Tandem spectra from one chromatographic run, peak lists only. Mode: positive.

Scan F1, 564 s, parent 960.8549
# m/z, Height
943.740, 1.000
925.772, 0.666
88.113, 0.427
599.499, 0.240
631.562, 0.231
661.525, 0.229
623.500, 0.226
855.741, 0.224
601.513, 0.209
605.544, 0.204
639.492, 0.194
632.498, 0.193
606.554, 0.192
633.500, 0.190
625.514, 0.183
641.515, 0.179
907.767, 0.178
643.527, 0.168
369.349, 0.167
607.555, 0.155
577.518, 0.127
660.521, 0.114

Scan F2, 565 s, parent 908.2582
# m/z, Height
908.253, 1.000
429.088, 0.069
431.085, 0.069
355.067, 0.060
430.084, 0.039
357.068, 0.032
356.070, 0.029
872.763, 0.024
341.018, 0.021
281.050, 0.020
889.816, 0.019
873.741, 0.019
343.020, 0.016
221.084, 0.015
616.490, 0.014
579.523, 0.014
369.351, 0.014
634.496, 0.014
891.707, 0.013
905.334, 0.013
578.516, 0.012
295.107, 0.011

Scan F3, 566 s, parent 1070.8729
# m/z, Height
663.570, 1.000
369.352, 0.575
295.227, 0.383
1070.869, 0.315
680.595, 0.154
277.216, 0.067
969.833, 0.021

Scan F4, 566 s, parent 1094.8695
# m/z, Height
687.569, 1.000
369.352, 0.533
319.227, 0.445
1094.873, 0.270
704.595, 0.165
301.216, 0.036

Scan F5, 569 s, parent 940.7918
# m/z, Height
905.758, 1.000
940.793, 0.799
603.533, 0.521
923.759, 0.270
623.501, 0.177
577.518, 0.120
601.519, 0.055
649.517, 0.054
285.222, 0.050
578.519, 0.043
641.512, 0.041
579.528, 0.041
621.485, 0.037
625.517, 0.033
922.780, 0.031
667.523, 0.030
643.530, 0.029
339.290, 0.023

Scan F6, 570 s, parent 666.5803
# m/z, Height
666.584, 1.000
371.359, 0.971
369.352, 0.857
370.356, 0.785
372.362, 0.397
649.590, 0.247
296.233, 0.245
297.234, 0.238
279.228, 0.160
295.229, 0.146
278.220, 0.134
384.334, 0.082
277.218, 0.068
368.339, 0.067
298.234, 0.063
367.338, 0.062
161.131, 0.061
383.329, 0.053
149.131, 0.042
147.118, 0.039
162.137, 0.038
135.118, 0.038

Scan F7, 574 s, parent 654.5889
# m/z, Height
369.351, 1.000
637.552, 0.180
269.213, 0.064
287.277, 0.042
203.180, 0.041
383.329, 0.035
251.201, 0.034
161.132, 0.034
149.135, 0.024
637.520, 0.022
135.116, 0.022

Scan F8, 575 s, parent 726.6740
# m/z, Height
88.114, 1.000
398.384, 0.390
399.387, 0.279
397.382, 0.250
481.424, 0.158
709.591, 0.140
369.349, 0.135
495.444, 0.132
537.483, 0.083
371.362, 0.077
383.360, 0.076
509.451, 0.073
467.404, 0.069
685.571, 0.067
384.340, 0.059
453.390, 0.048
439.376, 0.042
370.367, 0.041
358.204, 0.037
313.219, 0.035
59.064, 0.034
293.213, 0.034

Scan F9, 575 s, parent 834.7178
# m/z, Height
834.713, 1.000
575.504, 0.949
184.072, 0.094
369.351, 0.085
817.706, 0.076
561.447, 0.056
370.359, 0.039
549.485, 0.025
88.114, 0.024
577.525, 0.021
547.473, 0.021
781.729, 0.020

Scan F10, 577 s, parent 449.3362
# m/z, Height
449.335, 1.000
59.063, 0.813

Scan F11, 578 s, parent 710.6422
# m/z, Height
397.381, 1.000
395.365, 0.263
675.605, 0.262
710.641, 0.261
369.351, 0.195
413.377, 0.061
367.332, 0.058
341.209, 0.039
693.601, 0.035
279.234, 0.027
243.207, 0.023
342.209, 0.020

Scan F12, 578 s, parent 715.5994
# m/z, Height
715.597, 1.000
397.382, 0.242
319.225, 0.114
301.217, 0.025
189.162, 0.011
370.354, 0.010
283.207, 0.010
261.260, 0.008
315.293, 0.007
243.208, 0.007
147.116, 0.007
161.138, 0.007
371.359, 0.006
135.121, 0.006
713.355, 0.006
369.356, 0.006
383.377, 0.005

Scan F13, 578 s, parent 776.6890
# m/z, Height
776.685, 1.000
88.114, 0.152
758.739, 0.134
264.266, 0.023
502.494, 0.019
369.353, 0.013
591.540, 0.010
383.372, 0.007
577.515, 0.007
502.519, 0.006
575.497, 0.005

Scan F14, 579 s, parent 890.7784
# m/z, Height
890.774, 1.000
617.511, 0.655
873.747, 0.608
591.495, 0.364
577.516, 0.286
575.503, 0.142
855.742, 0.057
589.482, 0.051
593.509, 0.047
579.530, 0.035
599.500, 0.034
279.233, 0.029
603.534, 0.029
616.499, 0.023
545.456, 0.020
573.488, 0.018
369.352, 0.017
571.467, 0.015
619.524, 0.013
623.497, 0.013
601.522, 0.013

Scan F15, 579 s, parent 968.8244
# m/z, Height
933.786, 1.000
968.822, 0.919
651.534, 0.177
603.534, 0.162
649.517, 0.066
605.548, 0.058
631.562, 0.052
606.556, 0.043
951.794, 0.028
950.822, 0.025
623.501, 0.023
607.558, 0.022
313.258, 0.022

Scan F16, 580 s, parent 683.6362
# m/z, Height
370.354, 1.000
369.351, 0.564
666.588, 0.555
297.243, 0.226
384.335, 0.141
298.246, 0.134
383.332, 0.099
279.230, 0.061
366.323, 0.047
280.236, 0.035
161.132, 0.035
371.359, 0.033
147.117, 0.029
365.320, 0.029
369.173, 0.024
277.216, 0.024
135.116, 0.023
648.569, 0.021

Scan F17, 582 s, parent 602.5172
# m/z, Height
602.520, 1.000
88.112, 0.252
369.346, 0.094
455.336, 0.038

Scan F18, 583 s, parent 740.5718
# m/z, Height
369.353, 1.000
740.570, 0.528
694.557, 0.133
495.442, 0.033
161.132, 0.027
669.552, 0.026
481.420, 0.025
147.117, 0.021
243.213, 0.021
370.354, 0.021
723.542, 0.021

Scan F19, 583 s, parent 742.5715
# m/z, Height
742.575, 1.000
369.352, 0.905
370.353, 0.171
371.357, 0.118
696.580, 0.044
725.542, 0.039
352.357, 0.030
483.427, 0.026
669.569, 0.024
243.213, 0.023
161.134, 0.023
707.524, 0.022
147.120, 0.021
102.128, 0.021
707.615, 0.020
175.147, 0.019
287.276, 0.019

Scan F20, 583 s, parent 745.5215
# m/z, Height
709.553, 1.000
341.208, 0.201
59.064, 0.149
369.350, 0.086
370.361, 0.073
742.567, 0.056
685.538, 0.054
371.350, 0.039
88.114, 0.028
687.568, 0.027
728.599, 0.021
685.570, 0.020
382.352, 0.020

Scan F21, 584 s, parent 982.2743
# m/z, Height
982.278, 1.000
965.737, 0.663
964.726, 0.604
291.236, 0.088
656.494, 0.079
355.065, 0.063
965.264, 0.051
430.085, 0.050
431.085, 0.047
946.795, 0.045
292.233, 0.043
429.078, 0.040
655.476, 0.035
771.615, 0.035
221.084, 0.032
369.351, 0.030
603.532, 0.029
282.061, 0.028
281.058, 0.027
657.496, 0.026
655.499, 0.026
922.537, 0.025

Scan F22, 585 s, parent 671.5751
# m/z, Height
671.571, 1.000
369.350, 0.634
367.335, 0.182
370.352, 0.051
203.179, 0.039
303.236, 0.035
147.117, 0.028
161.133, 0.023
217.196, 0.020
383.339, 0.019
201.164, 0.019
259.243, 0.017
135.118, 0.016
384.321, 0.015
365.314, 0.015
287.267, 0.014
243.210, 0.014

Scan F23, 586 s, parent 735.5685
# m/z, Height
735.565, 1.000
369.350, 0.183
370.353, 0.177
672.575, 0.081
367.225, 0.067
398.390, 0.030
397.383, 0.023
399.386, 0.019
718.607, 0.018
367.331, 0.017
718.636, 0.016
135.119, 0.016
321.228, 0.014
303.228, 0.013
184.072, 0.013
717.547, 0.013
304.235, 0.010
365.335, 0.009
400.388, 0.009
137.125, 0.008
718.536, 0.008
718.725, 0.008

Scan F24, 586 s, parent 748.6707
# m/z, Height
369.351, 1.000
671.573, 0.287
59.063, 0.121
367.334, 0.061
303.233, 0.046
710.546, 0.027
161.133, 0.023

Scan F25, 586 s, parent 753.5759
# m/z, Height
753.572, 1.000
693.554, 0.578
736.509, 0.054
369.347, 0.052
735.743, 0.051
325.215, 0.045
88.114, 0.042
385.162, 0.032
493.413, 0.024
495.442, 0.019
479.403, 0.019
736.609, 0.015
59.063, 0.015
370.367, 0.014
367.330, 0.014
469.361, 0.012

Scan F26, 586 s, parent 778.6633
# m/z, Height
743.620, 1.000
88.114, 0.871
761.630, 0.291
491.337, 0.199
473.328, 0.175
507.441, 0.159
221.049, 0.140
521.456, 0.104
505.420, 0.096
479.402, 0.088
481.424, 0.086
519.440, 0.080
731.583, 0.070
577.524, 0.059
535.473, 0.056
89.117, 0.050
533.460, 0.050
253.037, 0.047
743.719, 0.047
369.350, 0.040
760.649, 0.040
239.058, 0.039

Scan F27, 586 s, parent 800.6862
# m/z, Height
800.679, 1.000
392.284, 0.266
740.571, 0.264
393.290, 0.150
740.538, 0.110
391.287, 0.102
88.113, 0.095
149.021, 0.088
783.523, 0.086
167.034, 0.055
184.078, 0.041
369.351, 0.032
168.043, 0.027
368.344, 0.027
367.336, 0.027
782.551, 0.023
783.081, 0.023
740.500, 0.023
703.543, 0.022
783.588, 0.016
782.723, 0.016
150.028, 0.015

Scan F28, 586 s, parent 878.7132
# m/z, Height
878.713, 1.000
619.535, 0.173
605.515, 0.150
843.735, 0.127
561.486, 0.122
861.733, 0.104
369.346, 0.103
579.496, 0.102
563.497, 0.094
860.788, 0.085
533.449, 0.078
591.490, 0.070
565.519, 0.057
577.526, 0.054
843.776, 0.054
493.385, 0.054
861.702, 0.052
601.531, 0.047
563.546, 0.038
367.331, 0.037
587.528, 0.035
283.225, 0.032

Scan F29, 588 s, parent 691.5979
# m/z, Height
691.594, 1.000
397.383, 0.592
369.351, 0.257
295.227, 0.198
370.356, 0.187
371.360, 0.128
277.215, 0.069
323.254, 0.044
321.243, 0.038
161.132, 0.036
257.231, 0.028
243.207, 0.024
135.117, 0.023
305.248, 0.021
203.177, 0.021
304.235, 0.021
179.180, 0.021
287.273, 0.020
147.117, 0.016
175.149, 0.016
322.248, 0.015
261.242, 0.014

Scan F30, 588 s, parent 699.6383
# m/z, Height
699.638, 1.000
369.349, 0.215
579.529, 0.204
697.429, 0.122
370.345, 0.117
59.064, 0.096
331.185, 0.070
397.382, 0.061
367.332, 0.059
601.536, 0.057
365.334, 0.044
370.362, 0.037
247.252, 0.024
59.076, 0.024
175.148, 0.020
601.517, 0.019
383.330, 0.015
369.221, 0.015
295.228, 0.013

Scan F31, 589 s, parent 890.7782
# m/z, Height
890.777, 1.000
617.511, 0.590
577.517, 0.485
873.750, 0.334
591.496, 0.334
855.735, 0.057
589.481, 0.029
599.505, 0.021
279.233, 0.018
493.387, 0.015
573.485, 0.014
603.532, 0.014
747.608, 0.014
575.503, 0.013
579.535, 0.012

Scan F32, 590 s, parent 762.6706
# m/z, Height
762.672, 1.000
184.073, 0.371
369.350, 0.105
383.365, 0.092
74.099, 0.085
219.173, 0.075
680.638, 0.045
220.181, 0.044
88.111, 0.042
745.460, 0.025
579.533, 0.022
100.110, 0.021
760.125, 0.019
727.733, 0.019
577.271, 0.017
287.279, 0.016
505.210, 0.016

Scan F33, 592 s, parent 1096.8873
# m/z, Height
369.351, 1.000
706.608, 0.737
1096.884, 0.593
689.588, 0.070
321.241, 0.065
671.574, 0.057
303.231, 0.052
367.334, 0.028
391.284, 0.027

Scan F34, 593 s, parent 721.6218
# m/z, Height
721.622, 1.000
384.371, 0.113
685.558, 0.110
580.536, 0.099
383.364, 0.086
369.351, 0.056
59.063, 0.056
370.357, 0.044
704.587, 0.043
382.352, 0.040
381.349, 0.035
399.355, 0.021
592.275, 0.020
317.211, 0.016
703.605, 0.015
719.288, 0.012
313.139, 0.012
686.603, 0.012
367.338, 0.011
703.665, 0.010
368.338, 0.009
184.078, 0.009

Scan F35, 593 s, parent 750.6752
# m/z, Height
750.664, 1.000
88.113, 0.223
369.350, 0.057
397.382, 0.023
370.351, 0.015
360.175, 0.015
59.063, 0.014
673.617, 0.012
343.138, 0.012
715.694, 0.010
714.564, 0.010
697.721, 0.010
733.600, 0.008
690.586, 0.008
163.076, 0.007
397.402, 0.007
303.232, 0.007
229.201, 0.006
715.504, 0.005

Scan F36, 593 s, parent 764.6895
# m/z, Height
764.685, 1.000
579.529, 0.111
369.352, 0.081
100.114, 0.074
102.128, 0.050
184.074, 0.038
579.556, 0.031
370.353, 0.024
747.463, 0.021
746.606, 0.018
397.379, 0.017
747.648, 0.015
747.752, 0.015
729.735, 0.015
687.603, 0.012
319.185, 0.010
746.566, 0.009
729.721, 0.009
88.114, 0.008
243.209, 0.007
370.333, 0.006
59.064, 0.006

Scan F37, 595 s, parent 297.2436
# m/z, Height
297.239, 1.000
279.230, 0.397
183.148, 0.198
280.171, 0.122
279.248, 0.122
107.083, 0.114
95.087, 0.107
194.067, 0.102
149.021, 0.089
150.024, 0.045

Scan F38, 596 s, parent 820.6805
# m/z, Height
549.478, 1.000
369.351, 0.910
548.474, 0.811
575.491, 0.799
523.461, 0.785
574.491, 0.735
522.459, 0.704
521.449, 0.466
547.469, 0.425
603.530, 0.224
577.501, 0.202
803.697, 0.190
520.440, 0.176
785.681, 0.162
573.492, 0.155
546.456, 0.153
631.557, 0.133
602.516, 0.115
803.739, 0.107
551.497, 0.106
803.667, 0.104
576.501, 0.099

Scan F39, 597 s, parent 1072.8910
# m/z, Height
1072.881, 1.000
682.611, 0.819
369.352, 0.733
367.334, 0.136
665.584, 0.082
385.345, 0.082
297.243, 0.075
391.277, 0.048
899.707, 0.036
647.594, 0.030
279.229, 0.029
1037.824, 0.028
649.513, 0.025
603.537, 0.018
1055.817, 0.017

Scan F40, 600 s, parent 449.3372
# m/z, Height
59.063, 1.000
449.335, 0.990
102.128, 0.033

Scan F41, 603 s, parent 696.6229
# m/z, Height
383.367, 1.000
696.624, 0.631
369.351, 0.422
381.352, 0.176
581.537, 0.143
399.363, 0.131
679.597, 0.106
279.237, 0.086
647.567, 0.085
367.332, 0.056
297.239, 0.052
203.180, 0.042
147.115, 0.041
243.214, 0.040
579.530, 0.037
215.182, 0.036
233.227, 0.033
661.602, 0.033
247.240, 0.032
257.226, 0.031
159.113, 0.031
299.268, 0.027

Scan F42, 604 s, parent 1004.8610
# m/z, Height
1004.854, 1.000
102.129, 0.141
369.352, 0.046
969.775, 0.020
370.357, 0.019
601.487, 0.018
1001.641, 0.009
987.793, 0.009
987.824, 0.009
987.860, 0.009
969.880, 0.009
577.504, 0.008
986.798, 0.006
969.847, 0.006
927.771, 0.006
371.352, 0.005
88.114, 0.005

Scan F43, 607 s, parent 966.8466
# m/z, Height
966.844, 1.000
88.114, 0.148
963.735, 0.009
369.350, 0.007
576.489, 0.006
392.174, 0.006

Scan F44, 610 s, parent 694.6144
# m/z, Height
694.613, 1.000
579.534, 0.703
677.585, 0.233
457.364, 0.099
417.338, 0.071
265.252, 0.049
219.139, 0.049
153.090, 0.046
485.400, 0.044
191.181, 0.040
205.122, 0.031
205.197, 0.024
471.368, 0.022
247.243, 0.022
149.134, 0.021
253.252, 0.020
135.083, 0.020
677.713, 0.018
187.115, 0.018
311.245, 0.017
304.185, 0.016
443.356, 0.015

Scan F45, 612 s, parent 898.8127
# m/z, Height
577.509, 1.000
576.505, 0.983
881.748, 0.684
601.513, 0.490
625.508, 0.400
575.501, 0.346
599.500, 0.309
624.504, 0.308
578.520, 0.258
579.523, 0.247
600.505, 0.203
623.501, 0.083
287.237, 0.079
288.240, 0.074
313.273, 0.069
863.734, 0.068
895.886, 0.067
314.277, 0.063
598.490, 0.061
269.226, 0.053
337.273, 0.049
338.277, 0.049

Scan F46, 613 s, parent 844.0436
# m/z, Height
617.474, 1.000
577.512, 0.967
184.077, 0.955
786.584, 0.846
616.486, 0.749
369.353, 0.580
826.744, 0.578
825.782, 0.578
523.474, 0.460
808.742, 0.286

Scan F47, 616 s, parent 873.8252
# m/z, Height
576.504, 1.000
856.743, 0.928
600.504, 0.919
575.500, 0.793
599.501, 0.658
574.490, 0.382
602.520, 0.333
578.520, 0.227
573.487, 0.218
601.519, 0.157
577.518, 0.134
838.735, 0.132
263.237, 0.096
870.967, 0.090
313.273, 0.048
264.240, 0.047
261.221, 0.042
337.274, 0.041
245.226, 0.031
314.276, 0.028
338.278, 0.025
319.263, 0.024

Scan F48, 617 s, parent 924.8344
# m/z, Height
907.763, 1.000
578.522, 0.845
579.525, 0.729
577.514, 0.541
627.529, 0.520
625.511, 0.482
603.525, 0.420
602.523, 0.408
651.523, 0.382
624.504, 0.283
576.505, 0.273
650.518, 0.268
605.541, 0.235
601.515, 0.231
604.536, 0.208
626.521, 0.181
599.502, 0.136
889.742, 0.124
623.498, 0.115
575.500, 0.103
649.517, 0.072
313.265, 0.066

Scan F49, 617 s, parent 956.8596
# m/z, Height
956.857, 1.000
102.129, 0.280
939.761, 0.098
652.597, 0.015
631.524, 0.010
291.232, 0.009
369.353, 0.008
953.781, 0.006

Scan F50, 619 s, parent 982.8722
# m/z, Height
982.870, 1.000
102.129, 0.222
965.736, 0.054
369.352, 0.022
905.715, 0.018
657.513, 0.008
88.114, 0.006
947.832, 0.006
60.084, 0.006

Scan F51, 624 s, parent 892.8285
# m/z, Height
892.822, 1.000
88.114, 0.152
857.710, 0.080
827.657, 0.039
875.733, 0.039
577.527, 0.037
59.064, 0.024
845.671, 0.021
575.377, 0.017
636.615, 0.016
323.101, 0.015
575.510, 0.013
369.352, 0.012
650.640, 0.009
875.689, 0.009
579.531, 0.009
791.660, 0.009
827.674, 0.009
889.966, 0.008
577.503, 0.008
611.491, 0.008
875.827, 0.007

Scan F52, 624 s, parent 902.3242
# m/z, Height
602.520, 1.000
902.321, 0.701
603.523, 0.562
601.513, 0.432
604.535, 0.419
597.862, 0.414
579.524, 0.198
613.896, 0.191
605.541, 0.150
580.526, 0.147
884.767, 0.142
578.520, 0.117
369.353, 0.066
885.784, 0.065
628.536, 0.048
627.522, 0.042
598.869, 0.039
577.512, 0.038
866.776, 0.034
629.544, 0.033
596.863, 0.031
339.289, 0.030

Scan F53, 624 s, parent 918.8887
# m/z, Height
613.891, 1.000
614.895, 0.564
88.114, 0.263
612.884, 0.068
615.897, 0.029

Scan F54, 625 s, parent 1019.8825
# m/z, Height
1019.868, 1.000
959.718, 0.215
88.113, 0.106
369.351, 0.069
1002.730, 0.055
984.861, 0.055
370.358, 0.052
1002.682, 0.038
692.651, 0.037
1002.772, 0.033
1002.822, 0.033
633.427, 0.019
922.726, 0.018
880.733, 0.018
879.703, 0.018
879.804, 0.018
1002.880, 0.016
874.781, 0.013
425.196, 0.012
575.503, 0.011
162.072, 0.010
1002.649, 0.009

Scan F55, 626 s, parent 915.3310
# m/z, Height
915.330, 1.000
611.879, 0.721
610.872, 0.699
612.885, 0.508
613.891, 0.196
609.866, 0.084
614.893, 0.030
912.390, 0.016

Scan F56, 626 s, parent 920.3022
# m/z, Height
615.897, 1.000
614.894, 0.953
613.891, 0.439
616.901, 0.058
612.884, 0.029
917.400, 0.023

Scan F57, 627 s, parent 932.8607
# m/z, Height
932.859, 1.000
102.129, 0.260
88.114, 0.025
74.098, 0.011
914.883, 0.009

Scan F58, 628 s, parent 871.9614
# m/z, Height
537.477, 1.000
551.499, 0.851
575.504, 0.376
599.496, 0.352
784.552, 0.293
576.514, 0.188
370.349, 0.151
369.360, 0.100

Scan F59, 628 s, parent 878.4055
# m/z, Height
578.512, 1.000
579.521, 0.822
604.526, 0.739
577.509, 0.698
603.523, 0.692
580.525, 0.597
576.505, 0.355
602.519, 0.259
605.534, 0.202
581.531, 0.179
860.769, 0.109
575.497, 0.065
601.518, 0.051
861.779, 0.043
606.545, 0.042
607.542, 0.034
264.242, 0.029
263.235, 0.026
340.290, 0.024
842.746, 0.022
315.278, 0.021
861.735, 0.021

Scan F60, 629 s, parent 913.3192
# m/z, Height
913.318, 1.000
609.865, 0.422
608.859, 0.375
610.871, 0.358
611.877, 0.241
612.883, 0.154
613.888, 0.070
607.851, 0.038
894.859, 0.015
591.536, 0.010
910.379, 0.009

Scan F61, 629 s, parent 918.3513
# m/z, Height
613.889, 1.000
918.346, 0.748
612.884, 0.357
614.897, 0.356
611.897, 0.061
615.894, 0.049
915.395, 0.047
615.514, 0.045

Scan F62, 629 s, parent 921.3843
# m/z, Height
615.897, 1.000
616.899, 0.838
614.893, 0.623
613.888, 0.231
612.883, 0.040
617.901, 0.033
918.336, 0.021

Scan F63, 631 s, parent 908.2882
# m/z, Height
908.288, 1.000
601.517, 0.175
603.533, 0.174
604.834, 0.133
606.845, 0.132
605.839, 0.117
608.867, 0.097
599.507, 0.095
603.830, 0.093
627.536, 0.089
607.849, 0.086
609.868, 0.075
577.522, 0.069
610.874, 0.056
900.799, 0.038
575.504, 0.033
611.884, 0.025
883.754, 0.023
626.524, 0.018
551.506, 0.017
600.508, 0.015
579.519, 0.015

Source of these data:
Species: Rattus norvegicus
Material: plasma
Method: reversed phase LC-QTOF
Time: 52 weeks of diet
Genotype: low capacity runner
Treatment: ad libitum feeding
Feeding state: Fast
Title: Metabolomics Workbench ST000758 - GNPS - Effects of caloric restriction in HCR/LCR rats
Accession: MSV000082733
